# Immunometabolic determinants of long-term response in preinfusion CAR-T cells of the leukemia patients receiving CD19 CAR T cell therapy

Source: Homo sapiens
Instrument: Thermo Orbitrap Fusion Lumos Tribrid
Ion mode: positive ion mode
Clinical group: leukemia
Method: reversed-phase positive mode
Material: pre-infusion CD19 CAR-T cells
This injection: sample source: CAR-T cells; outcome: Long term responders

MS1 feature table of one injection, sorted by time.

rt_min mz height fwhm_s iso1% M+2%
5.77 1123.2990 2.3e5 3 - -
5.77 1123.1184 1.9e5 2 - -
5.81 1073.6393 1.9e5 3 - -
5.86 894.0388 1.9e5 4 - -
5.87 218.2115 3.1e5 3 - -
5.87 1137.6821 2.2e5 4 - -
5.87 1042.9601 2.2e5 4 - -
5.87 1137.3201 2.1e5 4 - -
5.87 1043.0446 1.9e5 3 - -
5.88 1250.9487 2.8e5 3 - -
5.88 962.3487 2.5e5 3 - -
5.88 1042.8790 2.5e5 3 - -
5.88 962.5805 2.5e5 4 - -
5.88 1042.6267 2.5e5 4 - -
5.88 962.6563 2.4e5 4 - -
5.88 893.8982 2.4e5 4 - -
5.88 1137.2277 2.4e5 3 - -
5.88 1137.4997 2.2e5 4 - -
5.88 1250.8509 2.2e5 3 78 -
5.88 893.9694 3.1e5 4 - -
5.88 1137.5921 2.8e5 4 - -
5.88 962.5028 2.6e5 4 - -
5.88 834.3713 2.4e5 3 - -
5.88 1251.1508 2.1e5 3 - -
5.88 274.1650 2.0e5 6 - -
5.89 834.4380 2.9e5 3 - -
5.89 962.7341 2.3e5 3 - -
5.89 893.8252 2.1e5 4 - -
5.90 962.4268 2.0e5 5 - -
5.91 962.8890 1.9e5 4 - -
5.93 118.0862 1.3e6 18 - -
5.99 185.1150 1.0e6 3 - -
5.99 107.0702 2.2e5 3 - -
6.00 122.0964 1.3e6 52 - -
6.00 144.1747 2.2e5 3 - -
6.01 1293.7648 2.0e5 3 - -
6.01 227.1279 1.8e5 7 - -
6.01 1117.5581 1.8e5 5 - -
6.05 1293.8410 2.3e5 6 - -
6.06 1293.6902 2.8e5 3 - -
6.07 1201.5718 3.7e5 3 - -
6.07 1293.9210 3.5e5 3 - -
6.07 1401.4124 2.1e5 4 - -
6.07 1201.3559 2.0e5 7 - -
6.08 988.6460 6.9e5 4 - -
6.08 1125.5491 2.8e5 3 - -
6.08 244.2272 2.2e5 2 - -
6.09 1292.5330 1.7e6 3 - -
6.09 1050.4987 1.6e6 3 16 -
6.09 1292.3791 1.6e6 3 - -
6.09 1120.5325 1.5e6 3 - -
6.09 1292.4574 1.5e6 3 - -
6.09 1050.2493 1.4e6 3 - -
6.09 1120.5954 1.4e6 4 21 -
6.09 1292.6143 1.3e6 2 - -
6.09 1200.0700 1.3e6 3 78 -
6.09 1050.1862 1.1e6 4 - -
6.09 1199.9941 1.1e6 3 120 -
6.09 1292.7665 1.0e6 3 - -
6.09 1292.8457 9.4e5 2 - -
6.09 1200.6411 8.6e5 3 - -
6.09 1292.1486 8.5e5 2 - -
6.09 1050.1223 8.4e5 3 97 -
6.09 1399.9116 8.1e5 2 120 -
6.09 1292.2239 7.4e5 4 - -
6.09 988.5273 7.4e5 4 - -
6.09 1400.3297 6.9e5 3 - -
6.09 1050.6864 6.6e5 4 - -
6.09 1119.9934 6.3e5 4 54 -
6.09 1200.7118 6.3e5 4 43 -
6.09 1199.9262 5.6e5 2 52 -
6.09 1049.9959 4.7e5 4 - -
6.09 1200.7849 4.7e5 2 76 -
6.09 1117.2021 3.2e5 3 - -
6.09 1292.0703 2.8e5 4 - -
6.09 1400.6630 2.7e5 3 - -
6.09 1055.3242 2.7e5 4 - -
6.09 1121.7951 2.6e5 6 - -
6.09 993.3655 2.3e5 4 - -
6.10 1292.6897 1.4e6 3 - -
6.10 1050.4357 1.2e6 3 - -
6.10 1050.3101 1.2e6 3 19 -
6.10 1120.0630 1.1e6 3 205 -
6.10 1399.9927 1.0e6 3 - -
6.10 1050.3718 1.0e6 4 - -
6.10 1292.3036 1.0e6 3 - -
6.10 1120.6658 1.0e6 3 30 -
6.10 1400.2441 9.2e5 3 - -
6.10 1050.0602 7.1e5 3 162 -
6.10 988.4686 5.7e5 3 - -
6.10 1292.9972 5.6e5 2 - -
6.10 1399.8251 5.3e5 3 208 -
6.10 988.7080 4.9e5 2 - -
6.10 313.1806 4.6e5 27 - -
6.10 1120.8661 4.4e5 5 - -
6.10 1119.9294 4.4e5 4 76 -
6.10 1050.7495 4.0e5 4 44 -
6.10 1049.4349 3.6e5 2 - -
6.10 1399.7452 3.4e5 2 190 -
6.10 1049.3090 3.2e5 4 - -
6.10 988.7638 3.0e5 3 - -
6.10 1401.4967 2.4e5 5 - -
6.10 1119.8578 2.1e5 3 - -
6.11 1200.1364 1.5e6 4 - -
6.11 1292.9159 5.9e5 4 - -
6.11 988.5873 4.3e5 3 - -
6.11 1050.8734 3.6e5 4 - -
6.11 1121.7273 2.3e5 5 - -
6.11 1053.7743 3.8e5 3 - -
6.11 1400.5730 3.5e5 6 - -
6.11 1055.3853 2.1e5 4 - -
6.11 878.4813 2.0e5 4 - -
6.12 184.2047 9.1e5 3 - -
6.12 1200.2713 5.9e5 2 - -
6.12 1053.9745 4.1e5 3 - -
6.12 203.2128 2.7e5 3 - -
6.12 1129.9799 2.2e5 3 - -
6.13 1130.0807 4.5e5 2 - -
6.13 1027.3483 3.7e5 3 - -
6.13 146.1530 3.5e5 3 - -
6.13 941.8221 3.3e5 3 - -
6.13 1027.4401 3.3e5 2 - -
6.13 1027.5301 3.2e5 3 - -
6.13 878.3120 2.9e5 4 90 -
6.13 941.7389 2.8e5 3 - -
6.13 941.9044 2.6e5 2 - -
6.13 942.1527 2.6e5 2 - -
6.13 942.0722 2.3e5 3 - -
6.13 1255.6501 2.3e5 4 - -
6.16 246.1331 3.0e5 4 - -
6.17 169.0853 5.4e5 6 - -
6.17 229.1067 2.5e5 3 - -
6.22 183.0779 2.0e5 3 - -
6.22 239.1259 1.8e5 5 - -
6.27 1009.9399 5.3e5 4 - -
6.27 295.1518 3.6e5 6 - -
6.27 918.5841 2.8e5 4 - -
6.27 1262.1694 2.5e5 3 - -
6.27 841.8683 1.9e5 6 - -
6.28 1010.1402 5.1e5 3 - -
6.28 1009.8395 4.5e5 4 62 -
6.28 918.4010 3.1e5 4 - -
6.28 841.6165 2.8e5 3 114 -
6.28 841.7013 2.5e5 5 - -
6.28 1262.0461 2.4e5 5 94 -
6.29 1010.0400 4.2e5 6 - -
6.29 1122.0425 4.0e5 6 148 -
6.29 918.2199 3.8e5 4 - -
6.29 1121.9315 3.8e5 5 131 -
6.29 918.4927 3.2e5 3 - -
6.29 1121.8198 3.1e5 5 177 -
6.29 1262.2971 2.9e5 4 - -
6.29 1010.4421 2.1e5 3 - -
6.30 893.4697 4.8e5 3 92 -
6.30 918.1276 3.3e5 4 - -
6.30 841.7854 3.2e5 6 - -
6.30 918.3108 3.2e5 4 - -
6.30 1072.3618 2.9e5 3 - -
6.30 1262.4225 2.3e5 4 - -
6.31 765.9750 5.2e5 3 - -
6.31 765.8317 4.7e5 3 - -
6.31 766.1183 4.7e5 4 - -
6.31 171.1491 4.5e5 5 - -
6.31 766.2614 4.4e5 4 - -
6.31 1009.7388 3.2e5 4 109 -
6.31 842.0367 2.3e5 4 - -
6.32 766.4042 3.9e5 3 - -
6.32 893.3023 3.2e5 3 146 -
6.32 766.5480 2.3e5 2 - -
6.33 197.1536 2.7e5 80 - -
6.33 766.6905 1.8e5 3 - -
6.35 1108.0088 2.9e5 3 - -
6.39 253.1618 8.4e5 41 - -
6.45 311.1650 1.4e6 42 18 -
6.47 318.1914 2.6e5 8 - -
6.48 212.1645 2.5e5 3 - -
6.51 1319.8437 3.0e5 3 - -
6.51 1319.3439 1.9e5 3 222 -
6.52 1320.1789 2.5e5 4 - -
6.54 167.0127 3.4e5 157 - -
6.56 1222.3402 4.5e5 3 - -
6.56 1069.6739 3.7e5 3 - -
6.56 1222.0552 3.6e5 2 - -
6.56 1069.7999 3.1e5 3 - -
6.56 1069.4236 2.6e5 3 - -
6.56 1222.1970 2.4e5 4 - -
6.56 1069.5487 2.0e5 4 - -
6.57 1222.4837 2.7e5 4 - -
6.57 178.2852 2.4e5 5 - -
6.58 118.0861 1.3e6 40 - -
6.58 122.0964 1.2e6 2 - -
6.63 122.0964 1.2e6 3 - -
6.66 122.0964 1.3e6 3 - -
6.67 118.0862 1.5e6 4 - -
6.69 262.2378 3.2e5 3 - -
6.70 136.0215 2.0e5 9 - -
6.71 122.0964 1.2e6 3 - -
6.71 311.1468 4.4e5 7 14 -
6.72 118.0862 1.3e6 3 - -
6.72 309.1495 8.3e5 32 - -
